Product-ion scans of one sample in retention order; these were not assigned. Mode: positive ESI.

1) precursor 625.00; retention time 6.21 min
abundant: [329.137]
less abundant: [91.055, 105.034, 114.092, 115.055, 128.063, 141.070, 152.062, 153.070, 155.085, 183.117, 211.112, 281.122, 330.140, 433.278, 552.310, 552.813, 563.304, 595.366, 607.330]
low abundance: [129.069, 229.125]

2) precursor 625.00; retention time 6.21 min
abundant: [329.136]
less abundant: [91.054, 105.034, 114.092, 115.054, 128.062, 141.070, 152.062, 153.069, 155.085, 183.117, 211.112, 330.140, 433.277, 552.311, 552.812, 563.304, 607.330]
low abundance: [129.069, 165.071, 229.125, 595.367]

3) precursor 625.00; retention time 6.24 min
abundant: [329.136]
less abundant: [84.960, 91.055, 114.092, 115.055, 128.063, 133.087, 155.086, 201.047, 238.160, 269.082, 279.095, 281.127, 330.140, 406.305, 433.276, 513.273, 519.387, 563.304, 607.330, 619.441, 620.443]

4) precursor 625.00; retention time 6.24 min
abundant: [329.136, 619.440]
less abundant: [84.960, 91.055, 114.092, 133.087, 201.047, 238.160, 266.191, 269.081, 279.093, 281.128, 330.140, 406.305, 433.277, 513.275, 513.614, 544.299, 563.304, 607.330, 609.344, 620.444]

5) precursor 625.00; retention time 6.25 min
abundant: [114.092, 238.159, 269.082, 281.128, 329.137, 513.276, 563.304, 607.330, 619.439]
less abundant: [84.960, 91.054, 133.087, 201.047, 266.193, 279.093, 423.236, 477.303, 513.616, 544.295, 608.334, 609.345, 620.443]

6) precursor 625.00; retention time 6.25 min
abundant: [84.960, 114.092, 238.159, 269.082, 315.113, 329.136, 563.304, 607.330, 608.334, 609.343, 619.440]
less abundant: [133.087, 201.047, 266.192, 279.095, 281.127, 425.252, 477.304, 513.277, 521.331, 544.293, 574.324]

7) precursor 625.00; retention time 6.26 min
abundant: [114.091, 152.107, 238.159, 315.113, 563.304, 574.323, 607.330]
less abundant: [84.960, 124.113, 133.087, 201.048, 222.128, 265.107, 279.093, 292.190, 329.137, 425.252, 477.302, 574.827, 608.334, 609.341, 619.441]

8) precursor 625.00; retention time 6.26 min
abundant: [114.092, 124.113, 152.107, 238.159, 292.189, 315.113, 563.304, 574.324, 607.330]
less abundant: [84.960, 107.085, 201.047, 222.128, 266.192, 279.093, 329.136, 425.251, 455.352, 477.302, 574.827, 608.334, 609.343]

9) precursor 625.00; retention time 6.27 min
abundant: [124.112, 152.107, 292.189, 315.113, 574.324, 607.330]
less abundant: [79.055, 84.960, 100.113, 107.086, 114.092, 201.047, 222.128, 238.159, 329.136, 455.353, 477.303, 485.179, 563.303, 574.825, 608.335, 609.341]

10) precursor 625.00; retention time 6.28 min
abundant: [124.112, 152.107, 292.189, 485.178, 574.323]
less abundant: [79.054, 84.960, 91.055, 100.112, 107.085, 114.092, 153.110, 238.159, 254.191, 293.192, 315.113, 329.136, 455.352, 477.303, 563.304, 574.826, 607.330]

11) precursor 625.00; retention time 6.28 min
abundant: [124.112, 152.107, 292.189, 455.352, 485.178]
less abundant: [79.055, 91.055, 100.113, 107.085, 114.092, 238.159, 281.124, 293.193, 315.113, 329.136, 353.228, 427.230, 477.302, 563.304, 571.179, 574.324, 574.825]

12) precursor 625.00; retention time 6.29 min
abundant: [124.112, 152.107, 292.188, 329.136, 353.229, 369.196, 455.352, 485.178]
less abundant: [79.055, 84.960, 91.054, 100.112, 107.086, 114.092, 133.089, 238.159, 281.121, 427.230, 477.303, 486.183, 571.179, 574.323]

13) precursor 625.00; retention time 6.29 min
abundant: [152.107, 292.189, 329.137, 353.230, 369.195, 427.229, 477.304, 485.179, 571.180]
less abundant: [84.960, 91.055, 107.085, 114.092, 124.112, 149.024, 261.111, 266.192, 354.232, 375.211, 455.352, 486.182, 527.955]

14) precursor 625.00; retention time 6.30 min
abundant: [353.229, 369.195, 477.303, 485.178]
less abundant: [84.960, 91.054, 114.092, 149.024, 152.107, 201.046, 261.110, 266.192, 279.094, 292.189, 329.136, 354.233, 361.286, 375.212, 427.230, 455.352, 521.330, 571.178]

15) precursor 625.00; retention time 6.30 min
abundant: [353.230, 369.196, 477.302]
less abundant: [84.960, 91.054, 114.092, 149.024, 201.047, 207.066, 261.111, 266.191, 279.093, 329.137, 354.233, 361.285, 375.213, 427.230, 453.116, 485.179, 521.329, 571.178, 607.329]

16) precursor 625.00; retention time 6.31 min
abundant: [353.229, 361.285, 369.196, 477.303]
less abundant: [84.960, 91.054, 114.092, 149.024, 201.047, 207.066, 261.111, 266.192, 279.094, 279.207, 305.100, 354.232, 375.210, 439.357, 453.116, 485.180, 521.328, 607.329]

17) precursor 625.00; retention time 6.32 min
abundant: [353.230, 361.285, 369.195]
less abundant: [84.960, 91.055, 114.092, 149.024, 201.047, 207.066, 261.111, 265.108, 266.192, 279.093, 279.208, 305.100, 354.233, 375.213, 439.358, 453.116, 477.303, 521.330, 607.329]

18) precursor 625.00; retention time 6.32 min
abundant: [353.229, 361.285, 369.195]
less abundant: [84.960, 91.054, 114.092, 149.024, 201.047, 266.191, 279.095, 279.207, 333.174, 354.233, 370.199, 375.212, 418.332, 439.356, 453.116, 477.303, 521.331, 596.339, 607.331]

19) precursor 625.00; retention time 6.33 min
abundant: [353.230, 369.196]
less abundant: [91.054, 114.092, 149.024, 354.234, 361.286, 370.200, 375.213, 477.304, 557.294, 596.337, 607.330]
low abundance: [254.192, 266.193, 277.217, 333.174, 385.168, 418.331, 453.118, 521.330, 543.313]

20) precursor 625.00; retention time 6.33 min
abundant: [353.229, 369.195]
less abundant: [91.054, 149.024, 269.092, 354.233, 361.285, 370.199, 375.212, 477.304, 557.293, 596.337, 607.329]
low abundance: [114.092, 251.094, 254.191, 266.192, 277.216, 281.129, 333.175, 407.241, 560.253]

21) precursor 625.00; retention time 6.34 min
abundant: [353.230, 369.196]
less abundant: [91.055, 149.024, 269.092, 333.175, 354.233, 370.199, 375.212, 477.303, 557.293, 560.251, 596.337, 607.330]
low abundance: [207.066, 251.093, 254.191, 266.192, 277.217, 407.240, 515.230, 521.328]

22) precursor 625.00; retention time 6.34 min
abundant: [149.024, 353.230, 369.196]
less abundant: [91.055, 114.092, 121.028, 207.066, 251.092, 252.175, 266.192, 269.092, 354.233, 375.212, 395.074, 407.240, 477.303, 515.230, 521.330, 557.293, 560.251, 596.338, 607.330]

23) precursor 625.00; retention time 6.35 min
abundant: [121.029, 149.024, 207.066, 353.230, 369.197, 395.074]
less abundant: [91.054, 252.175, 266.192, 269.093, 337.200, 354.234, 407.240, 417.058, 425.252, 437.342, 477.304, 515.231, 521.329, 557.293, 560.251, 607.330]

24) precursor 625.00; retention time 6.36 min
abundant: [121.029, 149.024, 207.066, 353.229, 395.074]
less abundant: [151.034, 204.982, 252.175, 266.193, 269.093, 337.200, 354.233, 369.198, 396.078, 407.241, 417.056, 425.251, 437.341, 453.116, 521.330, 560.251, 607.329]

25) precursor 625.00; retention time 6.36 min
abundant: [121.029, 149.024, 151.033, 207.065, 353.229, 395.074]
less abundant: [145.050, 150.027, 204.981, 252.175, 266.192, 337.199, 369.196, 396.077, 411.039, 417.056, 423.362, 425.250, 437.341, 455.352, 521.329, 607.330]

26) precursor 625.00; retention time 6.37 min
abundant: [121.029, 145.050, 149.024, 151.033, 353.230, 395.074, 423.362]
less abundant: [207.066, 233.111, 315.087, 354.233, 369.195, 396.077, 405.351, 424.365, 425.251, 437.342, 455.352, 567.404, 599.395, 607.330, 617.405]

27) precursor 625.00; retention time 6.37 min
abundant: [145.050, 149.024, 151.033, 353.230, 395.074, 423.362]
less abundant: [121.029, 207.066, 233.112, 315.088, 354.233, 369.196, 405.352, 424.366, 425.251, 437.341, 441.372, 455.352, 567.405, 599.394, 607.330, 617.405]

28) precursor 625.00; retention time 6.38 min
abundant: [145.050, 149.024, 151.033, 353.230, 423.362]
less abundant: [121.028, 124.022, 233.111, 236.145, 315.088, 354.233, 369.197, 395.074, 405.352, 424.366, 437.341, 441.372, 455.352, 567.404, 599.394, 607.331, 617.406]

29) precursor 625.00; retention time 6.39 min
abundant: [151.033, 353.230, 423.362]
less abundant: [124.022, 145.050, 149.024, 233.111, 236.144, 315.087, 354.233, 369.196, 405.351, 424.366, 425.250, 437.342, 455.225, 455.352, 521.329, 567.404, 579.221, 607.331, 617.406]

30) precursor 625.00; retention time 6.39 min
abundant: [151.033, 353.229, 423.362, 455.225]
less abundant: [114.092, 145.050, 149.024, 222.127, 233.111, 236.144, 266.191, 279.094, 354.233, 369.196, 425.251, 449.338, 455.352, 521.330, 557.305, 579.220, 607.330, 618.350]

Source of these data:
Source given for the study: cover crops
This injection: material: root exudate; setting: hydroponic; method: UPLC T3 column, positive mode, Q-TOF DIA
Title: CoverCrop RootExudates LCMS/MS DIA
Keywords: cover crops, root exudates
